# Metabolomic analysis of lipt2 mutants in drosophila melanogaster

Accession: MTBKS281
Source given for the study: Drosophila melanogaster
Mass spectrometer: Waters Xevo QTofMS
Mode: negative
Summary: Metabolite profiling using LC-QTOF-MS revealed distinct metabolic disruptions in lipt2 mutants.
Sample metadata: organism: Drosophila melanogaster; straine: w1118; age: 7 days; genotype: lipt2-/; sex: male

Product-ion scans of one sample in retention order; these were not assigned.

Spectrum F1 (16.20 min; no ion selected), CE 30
89.022 7
92.927 5
99.927 36
100.934 100
101.933 15
102.952 4
128.954 5
130.945 73
131.943 10
134.893 23
136.886 9
200.857 13
253.222 5
255.233 13
256.228 7
279.234 10
281.246 8
283.270 22
284.271 5
702.507 5
717.556 5
740.525 33
741.544 15
742.553 26
743.541 6
759.588 5
763.589 4
768.557 5
792.526 4
795.591 14
796.573 6
798.491 5
800.492 5
819.590 7
835.521 17
909.658 5

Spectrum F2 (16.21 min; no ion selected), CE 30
89.024 6
92.930 8
94.928 4
99.927 41
100.934 100
101.933 12
102.932 5
128.952 5
130.943 64
131.946 9
134.894 15
200.858 12
217.041 4
253.214 5
255.236 14
256.238 4
279.238 12
280.229 6
281.251 14
283.265 25
307.232 6
339.337 4
740.521 29
741.519 10
742.544 18
743.557 8
759.628 9
760.648 5
795.602 8
796.621 5
797.576 9
798.579 5
817.616 4
819.576 6
835.515 7
837.533 5

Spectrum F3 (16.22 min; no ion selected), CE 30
92.932 10
94.928 5
99.927 39
100.934 100
101.934 13
102.932 6
130.943 62
131.943 8
134.895 21
136.888 6
200.855 12
253.210 6
255.234 16
279.234 15
280.248 5
281.250 13
282.249 6
283.270 20
284.276 5
339.328 7
717.553 6
740.526 36
741.529 19
742.530 20
743.565 6
759.634 5
760.596 6
761.512 4
768.542 6
795.589 10
797.587 5
798.582 8
799.522 6
820.581 5
831.624 4
835.532 10

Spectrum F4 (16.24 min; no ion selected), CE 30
59.015 5
89.028 9
92.931 6
94.921 5
99.929 39
100.933 100
101.931 10
128.951 6
130.945 64
131.947 6
134.894 21
136.885 8
200.854 13
217.049 6
253.221 4
255.233 16
279.235 18
281.254 13
283.266 25
284.266 4
307.226 5
740.522 31
741.539 7
742.535 17
743.522 6
744.536 4
759.621 6
760.636 5
768.544 6
795.587 9
796.586 4
798.494 5
819.571 8
835.522 5
836.533 5
861.582 5

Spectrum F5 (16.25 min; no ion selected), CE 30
59.017 4
89.024 8
92.932 6
98.943 9
99.926 49
100.935 100
101.933 12
102.933 7
112.981 7
130.945 51
131.944 10
134.897 20
136.890 4
200.858 10
255.233 13
279.236 13
280.235 4
281.254 10
282.265 4
283.267 29
307.234 4
459.324 8
740.527 21
741.531 15
742.526 17
743.537 7
759.625 9
760.648 5
768.574 9
769.536 7
795.600 12
798.499 7
819.600 4
820.572 5
835.557 4
861.540 7

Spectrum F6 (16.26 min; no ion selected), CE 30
89.027 10
92.930 8
98.941 5
99.927 52
100.934 100
101.937 16
102.948 8
112.983 5
130.944 77
131.946 15
134.895 24
136.891 8
200.857 20
255.238 18
279.230 10
281.252 11
283.261 18
459.332 7
627.528 5
740.530 20
741.531 11
742.551 21
743.559 13
759.622 11
760.557 11
768.557 13
769.554 6
795.608 13
798.485 6
800.473 5
819.602 4
820.596 7
822.581 5
828.540 5
861.555 9
862.553 8

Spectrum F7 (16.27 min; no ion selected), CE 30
89.022 4
92.927 5
98.944 7
99.925 34
100.934 100
101.935 11
102.932 5
128.944 6
130.945 71
131.941 10
134.894 17
136.892 9
196.999 5
200.857 13
255.238 12
279.231 11
281.254 7
283.258 25
284.273 9
307.225 10
339.321 6
459.319 5
740.530 15
741.527 10
742.517 13
743.538 9
759.613 7
768.535 11
769.564 6
795.609 11
796.614 9
797.602 7
819.572 7
828.559 5
861.529 13
862.565 6

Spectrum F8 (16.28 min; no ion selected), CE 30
89.026 6
92.928 12
94.926 5
98.941 6
99.926 35
100.934 100
101.936 15
102.933 5
112.987 6
130.944 64
131.947 9
134.893 23
136.891 5
200.858 10
255.231 14
256.234 5
279.233 10
281.248 9
283.267 24
284.266 5
307.230 8
339.327 7
740.525 18
741.517 6
742.550 9
743.539 5
753.550 7
759.626 6
768.557 16
795.597 10
796.613 5
819.568 6
820.573 6
828.560 5
861.577 10
862.538 6

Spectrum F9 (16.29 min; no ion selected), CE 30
89.026 7
92.929 7
94.925 5
99.925 44
100.933 100
101.937 21
130.943 76
131.945 11
134.893 12
136.891 6
200.859 11
255.230 11
256.238 5
279.230 12
281.242 14
283.262 25
284.270 5
339.335 5
699.494 5
728.528 6
740.543 10
741.543 8
742.553 10
759.625 7
760.633 9
768.553 19
769.545 9
786.519 11
795.591 10
796.582 5
797.576 7
818.545 7
819.562 15
828.570 5
861.539 10
862.551 6

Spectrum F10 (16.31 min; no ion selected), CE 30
89.022 8
92.924 10
99.926 37
100.934 100
101.932 16
102.932 6
112.987 6
130.944 63
131.948 10
134.897 18
136.891 9
197.001 9
200.860 11
255.232 18
279.232 17
281.248 9
283.266 25
284.263 6
339.323 6
699.499 7
740.519 14
741.516 9
742.542 12
743.551 6
759.624 9
768.559 11
769.546 9
786.522 21
787.513 12
795.607 15
796.557 5
797.615 10
819.587 9
820.549 7
861.547 11
862.557 5

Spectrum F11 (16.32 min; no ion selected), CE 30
89.029 8
92.929 6
94.924 6
98.941 8
99.925 36
100.935 100
101.932 11
102.957 6
130.944 63
131.946 10
134.891 14
136.894 8
196.997 5
200.858 13
255.236 12
279.233 9
281.247 8
283.264 27
284.268 6
307.235 7
699.484 9
740.532 10
742.534 11
759.606 10
760.617 6
768.561 17
769.548 10
786.539 19
787.519 8
795.584 7
796.595 8
797.617 6
819.555 7
820.579 5
861.530 7
862.547 5

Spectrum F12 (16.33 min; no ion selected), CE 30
89.022 9
92.931 13
94.922 8
98.939 6
99.927 55
100.933 100
101.933 18
112.989 8
130.945 86
131.938 9
132.944 5
134.895 27
136.894 8
200.860 16
217.047 7
253.211 6
255.233 21
279.236 14
281.247 15
283.264 37
284.270 7
339.333 9
699.511 6
740.526 11
742.529 11
759.635 11
768.561 31
786.528 22
787.531 16
795.604 16
796.627 6
798.507 7
808.496 7
820.593 9
828.549 9
861.518 14

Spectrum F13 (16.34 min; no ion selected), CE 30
89.024 14
92.929 10
94.922 6
99.925 39
100.933 100
101.935 14
112.986 6
130.943 75
131.941 8
134.888 10
136.896 9
197.003 6
200.862 12
255.236 15
279.229 14
281.247 11
283.265 24
307.221 7
339.334 8
699.513 8
740.510 10
742.547 11
743.523 5
759.611 8
760.632 5
768.554 21
769.557 7
786.542 16
787.520 6
795.599 12
796.579 6
797.605 7
808.497 5
819.608 10
828.618 5
861.548 11

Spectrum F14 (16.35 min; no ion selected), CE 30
89.021 7
92.929 8
94.930 5
99.924 35
100.934 100
101.934 12
102.944 7
112.983 5
130.944 57
131.950 8
134.897 12
200.861 9
217.050 5
255.231 12
279.230 13
281.253 6
283.267 25
284.272 5
307.228 6
339.329 6
699.505 6
740.519 6
742.522 7
759.608 5
768.544 17
769.549 8
777.530 4
786.539 13
795.583 11
796.591 6
797.587 4
799.580 4
828.563 6
829.603 4
861.553 9
862.593 4

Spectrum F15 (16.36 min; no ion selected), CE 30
59.014 7
89.029 9
92.929 10
94.927 8
99.928 35
100.934 100
101.934 9
102.932 6
112.988 5
130.945 83
131.941 10
134.896 19
196.992 8
200.853 7
255.229 13
279.232 11
281.242 9
283.263 31
307.225 7
339.325 5
459.343 6
728.546 5
740.512 7
742.532 10
759.626 9
760.629 7
768.570 14
769.558 7
786.517 11
787.538 5
795.622 8
796.599 7
797.588 4
819.582 6
820.562 7
828.574 6

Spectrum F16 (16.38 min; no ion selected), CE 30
89.022 8
92.931 8
94.928 4
98.941 4
99.924 37
100.934 100
101.937 11
112.990 6
128.949 5
130.945 71
131.944 11
134.897 17
136.887 5
197.001 4
200.855 11
255.238 13
279.239 15
281.251 9
283.266 25
284.280 7
339.329 10
495.302 4
699.507 4
718.566 5
740.529 8
741.532 4
760.625 8
768.560 20
769.558 6
786.523 5
787.548 5
795.584 14
796.596 7
797.640 5
819.562 6
869.614 4

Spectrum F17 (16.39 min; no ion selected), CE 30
89.021 9
92.932 6
94.927 10
98.939 9
99.929 51
100.933 100
101.933 14
112.981 5
130.944 74
131.945 14
134.894 16
196.983 6
200.858 11
217.033 6
255.229 14
279.231 9
281.249 7
283.265 28
284.278 6
307.229 10
339.330 8
728.538 8
740.537 9
742.523 8
759.621 9
768.554 15
769.570 8
786.525 6
795.598 10
796.623 6
797.607 5
798.542 6
819.568 6
828.541 7
831.685 6
989.675 5

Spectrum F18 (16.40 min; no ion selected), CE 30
89.024 10
92.933 7
94.922 5
99.925 39
100.933 100
101.931 10
128.953 7
130.944 68
131.945 9
134.899 10
200.862 11
202.863 4
217.050 5
227.206 4
255.232 16
279.234 7
281.258 5
283.262 22
307.226 5
339.344 5
729.578 4
740.530 8
741.524 6
742.540 7
753.573 5
759.611 9
760.601 4
768.564 13
789.591 4
795.607 9
796.575 4
797.601 8
798.595 5
819.595 7
828.566 5
988.676 4

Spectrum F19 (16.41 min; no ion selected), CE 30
89.026 9
92.927 7
94.930 6
98.939 5
99.927 34
100.934 100
101.935 11
115.921 6
130.944 71
131.944 7
134.894 15
200.858 11
217.053 4
253.221 4
255.232 21
279.235 8
281.249 9
283.262 25
284.274 5
339.332 7
365.349 6
717.564 5
728.562 7
740.513 14
741.530 7
742.535 7
759.630 7
760.638 4
768.549 13
769.566 7
795.599 5
796.572 6
797.549 6
819.586 4
820.577 4
945.638 6

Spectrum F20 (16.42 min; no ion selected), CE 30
89.025 7
92.932 11
94.930 7
98.937 5
99.929 39
100.934 100
101.929 12
128.954 5
130.945 89
131.948 13
132.953 5
134.896 15
136.890 6
196.993 5
200.852 9
253.215 5
255.233 15
279.229 9
281.247 7
283.264 31
339.324 11
728.566 7
740.520 11
742.556 6
759.602 10
760.602 5
768.554 16
769.556 8
777.510 5
795.590 14
796.595 7
797.600 7
798.595 7
819.586 6
820.586 6
831.640 7

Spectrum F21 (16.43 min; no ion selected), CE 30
89.028 8
92.932 8
94.926 6
98.935 5
99.927 41
100.934 100
101.933 12
112.991 5
119.951 4
128.944 4
130.944 88
131.949 4
134.892 14
134.958 4
136.893 8
200.857 17
255.231 16
256.232 4
279.234 14
281.246 7
283.264 20
284.278 5
307.220 6
339.331 6
728.547 7
740.516 12
741.535 8
742.534 9
759.634 9
760.605 6
768.550 15
769.582 5
795.605 11
796.602 8
797.598 5
820.592 5

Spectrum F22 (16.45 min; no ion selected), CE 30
89.024 6
92.929 7
94.927 7
98.946 6
99.927 48
100.935 100
101.933 15
102.937 5
115.924 4
130.945 86
131.942 10
132.949 7
134.896 17
136.892 7
190.904 5
200.864 14
255.238 17
279.236 10
280.238 5
281.243 5
283.264 26
307.226 6
339.330 5
728.547 8
740.512 10
742.547 6
759.622 10
760.598 7
768.563 17
795.569 11
796.619 5
797.597 7
798.578 4
819.596 6
820.599 4
821.605 5

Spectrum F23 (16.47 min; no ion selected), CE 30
89.022 9
92.931 15
94.927 10
98.939 6
99.927 57
100.934 100
101.932 17
112.982 6
128.947 6
130.943 91
131.945 13
134.895 16
196.983 4
200.861 18
217.049 6
255.237 16
279.232 11
281.248 6
283.265 25
284.261 6
307.225 6
339.336 6
687.562 4
728.562 11
729.558 4
740.520 12
742.534 11
759.612 8
760.590 4
768.562 11
769.540 7
795.594 14
796.587 6
819.572 6
867.613 5
909.692 5

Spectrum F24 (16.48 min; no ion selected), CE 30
89.025 7
92.928 11
98.937 8
99.926 50
100.933 100
101.938 19
112.985 4
130.944 94
131.943 10
132.938 5
134.895 13
196.996 7
200.851 14
217.049 5
255.232 21
279.226 7
280.229 5
281.256 10
283.265 22
284.265 7
307.215 5
339.341 6
365.337 4
459.330 5
688.537 5
728.536 10
740.527 11
742.536 6
759.622 15
760.629 7
768.560 6
795.610 11
796.583 7
819.566 5
820.565 5
821.597 5

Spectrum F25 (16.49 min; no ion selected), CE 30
89.026 10
92.930 10
94.925 7
99.927 36
100.934 100
101.933 12
102.936 6
112.987 8
128.949 5
130.942 80
131.946 12
132.947 5
134.892 14
136.895 8
146.985 6
196.995 7
200.857 18
253.218 5
255.233 16
279.232 12
281.245 10
283.265 26
284.267 8
307.229 5
339.318 5
687.548 5
728.546 8
741.525 5
742.548 5
759.639 7
768.545 7
769.561 6
795.605 7
796.590 7
797.588 8
819.612 5

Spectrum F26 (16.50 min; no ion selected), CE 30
89.025 6
92.927 10
94.927 7
98.942 6
99.925 47
100.933 100
101.932 12
130.945 76
131.944 10
134.895 11
136.893 6
197.002 5
200.858 16
217.038 6
255.231 17
256.242 4
279.239 8
281.248 10
283.262 25
284.273 5
339.324 5
479.339 5
687.557 9
728.554 8
740.540 8
742.543 5
759.615 7
760.630 4
768.543 9
769.569 6
777.556 6
795.592 14
819.598 7
820.591 8
831.629 6
909.658 4

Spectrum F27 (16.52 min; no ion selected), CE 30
89.026 8
92.926 9
97.929 4
98.938 11
99.926 43
100.934 100
101.933 17
102.952 6
112.983 5
130.944 84
131.945 13
134.898 17
136.887 6
196.990 6
200.860 15
255.235 14
279.235 9
281.251 8
283.263 35
284.269 7
307.227 6
339.318 4
365.347 5
687.549 5
688.552 5
698.528 6
728.557 11
729.551 5
740.503 16
742.539 5
759.625 9
760.636 7
768.523 10
795.588 12
796.553 4
819.591 9

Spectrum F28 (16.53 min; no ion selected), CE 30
89.026 7
92.929 9
94.920 6
98.937 5
99.926 51
100.934 100
101.934 15
102.934 4
112.988 6
128.952 7
130.944 91
131.939 17
132.942 4
134.897 14
196.998 5
200.861 17
255.235 13
279.228 13
281.245 7
283.264 25
284.266 5
307.231 8
687.527 11
705.488 5
728.570 8
740.541 10
742.528 7
759.613 6
760.613 6
768.527 9
777.536 5
795.591 7
796.607 7
797.585 8
798.564 5
820.589 4

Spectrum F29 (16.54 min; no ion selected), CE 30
59.015 4
89.024 8
92.929 10
94.925 8
98.938 6
99.927 43
100.933 100
101.934 13
102.943 7
112.982 5
130.943 69
131.940 12
134.890 11
136.894 5
200.859 8
255.230 19
279.232 10
280.242 4
281.243 6
283.260 23
284.265 6
307.240 5
339.321 4
687.558 7
728.538 5
740.508 6
742.516 6
759.603 11
760.644 6
768.543 10
795.601 11
796.586 10
797.574 6
798.566 5
819.608 6
909.671 5

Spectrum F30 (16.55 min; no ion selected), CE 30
89.022 6
92.932 10
94.921 9
96.957 4
98.938 4
99.925 44
100.933 100
101.935 22
102.944 8
105.022 4
112.991 6
130.944 85
131.943 11
132.952 6
134.897 18
136.895 4
196.992 4
200.857 12
255.235 17
256.235 4
283.262 27
307.231 4
687.551 9
688.526 6
717.548 5
728.561 5
740.531 7
742.550 6
759.605 7
760.612 4
761.621 4
768.553 6
769.534 4
795.588 10
797.602 11
820.583 5
